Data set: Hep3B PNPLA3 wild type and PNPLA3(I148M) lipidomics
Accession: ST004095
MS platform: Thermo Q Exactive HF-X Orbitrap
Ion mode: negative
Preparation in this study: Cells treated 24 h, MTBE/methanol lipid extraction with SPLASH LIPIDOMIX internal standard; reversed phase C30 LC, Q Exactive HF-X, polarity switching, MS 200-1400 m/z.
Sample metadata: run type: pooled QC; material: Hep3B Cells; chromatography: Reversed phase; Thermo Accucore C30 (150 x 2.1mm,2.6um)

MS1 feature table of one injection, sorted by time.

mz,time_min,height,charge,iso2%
1463.3331,15.54,5.7e4,1,-
275.0763,15.54,5.0e4,-,-
790.5975,15.54,4.4e4,1,-
655.5633,15.56,2.2e5,1,14
1401.8806,15.56,4.7e4,1,-
783.6406,15.56,4.5e4,-,-
825.6338,15.56,3.7e4,-,-
628.5441,15.57,2.1e5,1,32
752.5511,15.57,9.7e4,1,-
593.5692,15.57,4.9e4,-,-
762.6010,15.60,2.0e5,-,-
846.6730,15.60,6.4e4,-,-
1425.8830,15.60,4.3e4,1,-
912.6508,15.62,8.4e4,-,-
1192.7931,15.64,1.2e5,1,-
297.0590,15.64,3.9e4,-,-
1052.6925,15.65,2.7e5,1,26
1154.7781,15.65,1.4e5,1,-
407.1686,15.65,7.3e4,-,-
703.5907,15.65,5.9e4,-,-
1016.7252,15.67,3.3e5,1,22
769.6233,15.67,2.8e5,1,-
892.6446,15.67,2.5e5,1,22
214.4554,15.68,1.4e5,-,-
810.6020,15.68,1.2e5,-,-
776.6412,15.68,1.2e5,-,-
866.6287,15.68,1.0e5,1,-
297.1529,15.68,9.1e4,-,-
777.5482,15.68,5.7e4,-,-
302.8300,15.68,5.5e4,-,-
696.6140,15.69,1.7e5,1,-
990.6458,15.69,1.0e5,-,-
1191.5948,15.69,8.2e4,-,-
871.6639,15.69,7.3e4,-,-
984.6280,15.69,7.1e4,-,-
224.8799,15.69,6.0e4,-,-
1163.7494,15.69,5.6e4,-,-
808.6671,15.71,2.6e5,1,-
652.5887,15.71,2.0e5,1,-
764.6029,15.73,2.2e5,1,-
720.5767,15.73,1.7e5,1,-
592.5675,15.73,1.5e5,-,-
850.4015,15.73,7.8e4,-,-
1124.6116,15.73,7.5e4,-,-
727.5988,15.73,5.9e4,-,-
1077.6102,15.73,5.3e4,-,-
485.4200,15.73,4.8e4,-,-
987.6335,15.74,3.1e5,-,-
1061.6373,15.74,3.0e5,-,-
769.5718,15.74,1.9e5,-,-
909.6887,15.74,1.5e5,-,-
796.5878,15.74,1.4e5,-,-
858.1341,15.74,1.2e5,-,-
203.0597,15.74,9.6e4,-,-
1097.8597,15.74,9.6e4,-,-
1009.6240,15.74,8.5e4,1,-
757.6471,15.74,6.6e4,-,-
780.5930,15.74,6.4e4,-,-
214.4187,15.74,6.2e4,-,-
1107.6312,15.74,4.9e4,-,-
214.6749,15.74,4.0e4,-,-
1095.8538,15.76,2.9e5,-,-
693.6517,15.76,2.8e5,1,-
777.6349,15.76,2.8e5,1,-
709.6463,15.76,2.7e5,1,-
847.6490,15.76,2.3e5,1,47
677.5448,15.76,2.2e5,1,-
747.6159,15.76,2.2e5,-,-
792.6135,15.76,2.1e5,-,-
1055.6196,15.76,2.0e5,1,-
761.6395,15.76,1.6e5,1,-
473.2823,15.76,1.4e5,1,-
1129.6245,15.76,1.4e5,1,-
874.6675,15.76,1.3e5,1,-
972.6576,15.76,1.2e5,-,-
1739.3432,15.76,1.0e5,1,-
702.5872,15.76,8.9e4,-,-
812.5850,15.76,7.7e4,-,-
582.5301,15.76,6.2e4,-,-
650.5176,15.76,6.0e4,-,-
211.0971,15.76,5.9e4,-,-
214.6700,15.76,5.5e4,-,-
1670.3527,15.77,2.9e5,1,67
481.3319,15.77,1.4e5,-,-
941.6375,15.77,1.3e5,1,-
1123.6077,15.77,1.2e5,-,-
943.7122,15.77,8.2e4,1,-
1075.8847,15.77,7.5e4,-,-
500.4385,15.77,6.9e4,-,-
795.5886,15.77,6.8e4,-,-
744.5967,15.77,6.2e4,-,-
221.1543,15.77,6.2e4,-,-
293.1758,15.79,2.9e5,1,-
1062.6414,15.79,1.5e5,1,-
857.2174,15.79,1.2e5,1,-
915.6342,15.79,8.4e4,-,-
1007.8977,15.79,7.6e4,1,-
1806.3254,15.79,6.1e4,1,-
829.5909,15.79,5.6e4,-,-
214.4245,15.79,5.1e4,-,-
230.9858,15.79,4.1e4,-,-
861.6875,15.80,1.9e5,-,-
1096.8552,15.80,1.9e5,-,-
988.6366,15.80,1.7e5,1,-
811.5817,15.80,1.4e5,-,-
971.6556,15.80,1.3e5,-,-
983.8400,15.80,9.2e4,1,-
1039.6441,15.80,7.4e4,1,-
1051.8269,15.80,7.4e4,1,-
539.5045,15.80,6.7e4,-,-
1586.2611,15.80,6.1e4,-,-
910.6936,15.80,6.1e4,-,-
1197.6116,15.80,5.9e4,-,-
1078.6206,15.80,5.6e4,-,-
681.6126,15.80,5.1e4,-,-
462.3223,15.80,5.1e4,-,-
842.6313,15.80,4.9e4,-,-
789.5490,15.80,4.2e4,-,-
701.5846,15.82,1.7e5,-,-
928.6722,15.82,1.4e5,-,-
383.3530,15.82,5.1e4,-,-
297.1620,15.82,4.3e4,-,-
866.5893,15.83,3.1e5,1,-
840.5735,15.83,2.6e5,1,-
934.5777,15.83,1.1e5,-,-
344.9789,15.83,8.3e4,-,-
1189.7657,15.83,7.2e4,-,-
1612.2795,15.83,6.3e4,-,-
426.4030,15.83,4.0e4,-,-
870.6676,15.84,1.3e5,1,-
236.1051,15.84,7.8e4,-,-
908.5620,15.84,7.2e4,1,-
541.4828,15.84,5.2e4,-,-
313.2383,15.84,5.1e4,-,-
1399.8666,15.86,2.4e5,1,30
1409.8877,15.86,1.8e5,1,44
738.5868,15.86,1.4e5,-,-
670.5989,15.86,1.1e5,-,-
1234.7634,15.86,8.8e4,1,-
1353.8603,15.86,7.5e4,1,-
1120.7757,15.86,6.8e4,-,-
914.5899,15.86,5.5e4,-,-
707.5958,15.86,5.5e4,-,-
248.9525,15.86,5.3e4,-,-
748.6188,15.86,5.1e4,-,-
315.2539,15.86,4.0e4,-,-
618.5826,15.88,3.5e5,1,-
654.5598,15.88,2.7e5,1,43
681.5792,15.88,2.3e5,1,-
746.5707,15.88,2.1e5,1,-
778.5628,15.88,1.1e5,1,-
1190.7704,15.88,8.0e4,-,-
803.5633,15.88,4.8e4,-,-
935.5803,15.88,4.7e4,-,-
810.5281,15.88,4.7e4,-,-
454.4349,15.89,6.7e4,-,-
455.4104,15.89,6.2e4,-,-
964.6308,15.89,6.1e4,-,-
482.3356,15.89,4.8e4,-,-
242.9945,15.89,4.2e4,-,-
782.6525,15.91,2.6e5,1,-
818.6284,15.91,1.9e5,1,34
691.5677,15.91,1.3e5,1,-
367.2643,15.91,9.0e4,-,-
872.6300,15.91,7.7e4,-,-
215.1285,15.91,3.8e4,-,-
1222.8024,15.92,1.5e5,1,-
1198.8043,15.92,1.1e5,1,-
863.6464,15.92,5.0e4,-,-
834.5289,15.93,4.2e4,-,-
870.6217,15.95,2.9e5,1,-
868.6446,15.97,1.6e5,-,-
858.6284,15.97,1.4e5,-,-
916.6034,15.98,1.0e5,1,-
1644.3349,15.98,5.2e4,1,-
1163.7494,15.98,5.1e4,-,-
983.6136,15.98,4.3e4,-,-
649.5137,16.00,1.2e5,-,-
928.6259,16.00,1.1e5,-,-
954.6419,16.00,8.3e4,1,-
821.6312,16.00,7.7e4,1,44
969.6420,16.00,5.7e4,-,-
961.6183,16.01,9.6e4,1,-
773.6439,16.01,6.8e4,-,-
1029.6049,16.01,6.2e4,1,-
917.6962,16.01,3.8e4,-,-
874.6296,16.02,1.6e5,1,-
1035.6223,16.02,1.1e5,1,-
869.6461,16.02,9.6e4,-,-
1103.6093,16.02,7.4e4,1,-
780.5913,16.02,4.7e4,-,-
883.6914,16.04,3.1e5,1,21
967.6348,16.04,2.5e5,1,-
945.6397,16.04,5.5e4,1,-
716.6169,16.04,4.1e4,-,-
710.6272,16.05,1.9e5,1,-
894.6598,16.05,1.2e5,1,-
640.5890,16.05,1.1e5,1,-
708.5769,16.05,1.0e5,1,-
387.1024,16.05,5.1e4,-,-
275.0764,16.05,4.1e4,-,-
778.6170,16.07,2.6e5,1,16
1097.5912,16.07,4.4e4,-,-
742.5743,16.07,4.2e4,-,-
819.5935,16.07,4.0e4,-,-
918.6221,16.08,9.9e4,1,-
786.6025,16.08,6.6e4,1,-
831.7319,16.10,5.2e4,-,-
818.5902,16.10,4.5e4,-,-
1337.8648,16.11,1.1e5,1,35
1519.8437,16.11,5.2e4,1,-
701.5075,16.11,4.5e4,-,-
1055.7318,16.11,4.3e4,-,-
1451.8600,16.13,2.7e5,1,38
695.5950,16.13,2.0e5,1,-
668.5760,16.13,1.9e5,1,37
632.5986,16.13,1.6e5,1,-
1471.3646,16.13,1.1e5,1,-
1538.3528,16.13,9.3e4,1,76
937.6748,16.13,7.9e4,-,-
929.6295,16.13,5.7e4,-,-
1373.8416,16.13,4.2e4,-,-
654.5798,16.13,3.9e4,-,-
1004.7240,16.14,1.4e5,1,-
657.4746,16.14,8.7e4,-,-
685.5058,16.14,7.2e4,-,-
1470.3641,16.14,6.6e4,-,-
629.4431,16.14,5.6e4,-,-
1537.3505,16.14,4.8e4,-,-
595.3247,16.14,4.8e4,-,-
1044.8566,16.14,4.1e4,-,-
834.6224,16.16,3.5e5,1,16
776.6022,16.16,3.2e5,1,-
792.5846,16.16,1.6e5,1,15
662.6088,16.16,9.5e4,1,-
958.5756,16.16,8.2e4,1,-
808.6672,16.16,6.4e4,-,-
1075.8839,16.16,5.0e4,1,-
922.6605,16.17,2.5e5,1,21
890.5884,16.17,2.4e5,1,22
708.6148,16.17,2.1e5,1,-
1264.7744,16.17,8.4e4,1,-
1026.5637,16.17,4.2e4,-,-
826.5608,16.17,4.1e4,-,-
936.6708,16.19,1.2e5,-,-
1151.7871,16.19,6.9e4,-,-
660.5938,16.19,4.8e4,-,-
1056.7366,16.19,3.8e4,-,-
860.5915,16.20,8.9e4,1,-
699.4962,16.20,5.1e4,-,-
674.4843,16.20,4.8e4,-,-
1274.7945,16.22,7.4e4,1,-
764.6029,16.23,1.9e5,1,-
752.6027,16.23,8.1e4,-,-
778.6383,16.23,6.9e4,-,-
684.6149,16.23,5.3e4,1,-
760.6098,16.25,1.7e5,1,-
692.6201,16.25,1.5e5,1,-
696.6158,16.25,9.4e4,1,-
694.5967,16.25,4.3e4,-,-
710.6512,16.26,5.6e4,-,-
1307.8556,16.26,4.0e4,1,-
719.5861,16.28,8.3e4,-,-
214.4573,16.29,6.0e4,-,-
928.6796,16.31,8.6e4,1,-
847.6481,16.31,5.7e4,-,-
640.5899,16.31,4.3e4,-,-
704.6203,16.32,3.0e5,1,9
868.6888,16.32,1.5e5,1,-
987.6337,16.32,9.2e4,-,-
669.5793,16.32,6.7e4,1,-
830.6728,16.32,6.0e4,-,-
797.6552,16.34,2.7e5,1,22
772.6087,16.34,1.8e5,1,-
894.6188,16.34,8.6e4,1,-
642.5602,16.34,8.2e4,1,34
1062.6409,16.34,7.2e4,1,-
606.5834,16.34,5.8e4,-,-
927.6739,16.35,2.1e5,-,-
993.6505,16.35,2.1e5,-,-
710.6265,16.35,8.8e4,1,-
995.6612,16.35,7.1e4,1,-
778.6154,16.35,6.2e4,-,-
748.6165,16.37,4.4e4,-,-
1197.6124,16.37,4.1e4,1,-
1034.7366,16.38,2.4e5,1,24
300.0964,16.38,1.2e5,-,-
983.8403,16.40,1.3e5,1,29
734.5930,16.40,7.5e4,-,-
666.6045,16.40,6.8e4,-,-
1051.8271,16.41,8.7e4,1,-
1221.8202,16.43,7.5e4,1,-
812.6196,16.44,1.5e5,-,-
850.6332,16.44,1.3e5,1,-
711.5597,16.44,4.2e4,-,-
1316.7678,16.46,1.7e5,1,32
1170.7648,16.46,1.4e5,1,47
831.6092,16.46,1.1e5,-,-
513.4514,16.46,5.5e4,-,-
1264.7527,16.46,4.9e4,1,-
249.0328,16.46,4.8e4,-,-
1197.7845,16.46,4.5e4,1,-
1310.7509,16.46,4.3e4,-,-
482.3359,16.46,3.9e4,-,-
243.1601,16.46,3.8e4,-,-
1134.7868,16.47,2.3e5,1,37
737.5784,16.47,9.7e4,-,-
693.5690,16.47,6.9e4,1,-
1384.7542,16.47,6.7e4,1,-
248.9450,16.47,5.0e4,-,-
440.4187,16.47,4.9e4,-,-
248.8859,16.49,4.1e4,-,-
760.6085,16.50,2.3e5,1,-
710.6504,16.50,7.0e4,-,-
910.6596,16.52,2.1e5,1,-
939.6799,16.52,5.9e4,-,-
668.5769,16.53,1.2e5,1,39
695.5957,16.53,1.0e5,1,-
632.5985,16.53,8.7e4,1,-
796.6675,16.53,7.3e4,-,-
685.5430,16.53,4.5e4,-,-
874.7006,16.55,2.2e5,1,-
898.6993,16.55,1.1e5,1,-
1291.8624,16.55,4.9e4,1,-
730.5768,16.59,1.5e5,1,-
776.6029,16.59,5.5e4,-,-
708.6152,16.59,5.5e4,-,-
824.6182,16.63,2.5e5,1,-
786.6024,16.64,1.8e5,-,-
715.6139,16.64,5.5e4,-,-
1611.3714,16.64,4.5e4,1,-
1397.8899,16.64,4.4e4,-,-
624.5935,16.65,1.8e5,1,-
348.9541,16.65,4.9e4,-,-
848.6168,16.67,1.5e5,1,-
728.6421,16.67,1.5e5,1,-
796.6302,16.67,1.3e5,-,-
734.5931,16.67,1.0e5,-,-
894.6614,16.67,7.1e4,-,-
666.6026,16.68,1.4e5,-,-
1398.8905,16.68,5.4e4,-,-
728.5406,16.68,4.9e4,-,-
311.1686,16.70,2.1e5,1,-
1340.2395,16.70,1.7e5,1,-
1330.2115,16.70,1.2e5,1,82
787.6058,16.70,7.4e4,-,-
874.6543,16.70,6.3e4,-,-
859.6305,16.70,5.8e4,-,-
498.1535,16.70,5.4e4,-,-
302.8281,16.70,5.4e4,-,-
1191.7805,16.70,4.4e4,-,-
484.9998,16.72,1.5e5,-,-
778.6574,16.72,1.3e5,1,-
981.6499,16.72,1.2e5,-,-
214.4520,16.72,1.1e5,-,-
654.6047,16.72,1.0e5,-,-
697.9619,16.72,8.9e4,-,-
972.7377,16.72,8.0e4,-,-
1049.6383,16.72,6.8e4,1,-
766.7596,16.72,4.4e4,-,-
760.2183,16.72,4.4e4,-,-
300.9196,16.72,4.3e4,-,-
531.4086,16.72,3.8e4,-,-
1087.7328,16.73,8.8e4,-,-
1086.7278,16.73,7.6e4,-,-
913.6632,16.74,3.5e5,1,21
785.6523,16.74,1.3e5,1,-
722.5915,16.74,7.5e4,-,-
836.6172,16.76,3.0e5,1,17
991.9031,16.76,1.1e5,1,25
1096.8567,16.76,9.4e4,-,-
858.6259,16.76,9.0e4,-,-
1126.8513,16.76,6.1e4,-,-
1001.8423,16.76,5.9e4,1,-
332.9219,16.76,4.3e4,-,-
826.6777,16.78,1.5e5,1,-
300.0965,16.78,1.2e5,-,-
940.6714,16.78,1.1e5,1,-
241.9960,16.78,1.0e5,-,-
1059.8903,16.78,9.8e4,1,-
862.6566,16.78,5.7e4,-,-
732.5920,16.78,5.0e4,1,-
758.6076,16.79,1.4e5,1,-
982.6537,16.79,5.8e4,-,-
723.5933,16.79,4.9e4,-,-
1182.8083,16.82,6.6e4,1,39
348.9540,16.82,5.7e4,-,-
950.6912,16.84,1.2e5,1,-
900.6493,16.84,5.1e4,-,-
248.9450,16.84,3.9e4,-,-
640.5808,16.85,7.2e4,1,-
975.6322,16.85,3.9e4,-,-
678.6040,16.87,7.7e4,-,-
752.6416,16.87,6.0e4,-,-
1017.8368,16.87,4.4e4,-,-
741.6519,16.88,9.1e4,1,-
850.6334,16.88,6.9e4,-,-
708.6080,16.88,6.7e4,-,-
229.9055,16.88,4.2e4,-,-
786.6254,16.90,3.3e5,1,14
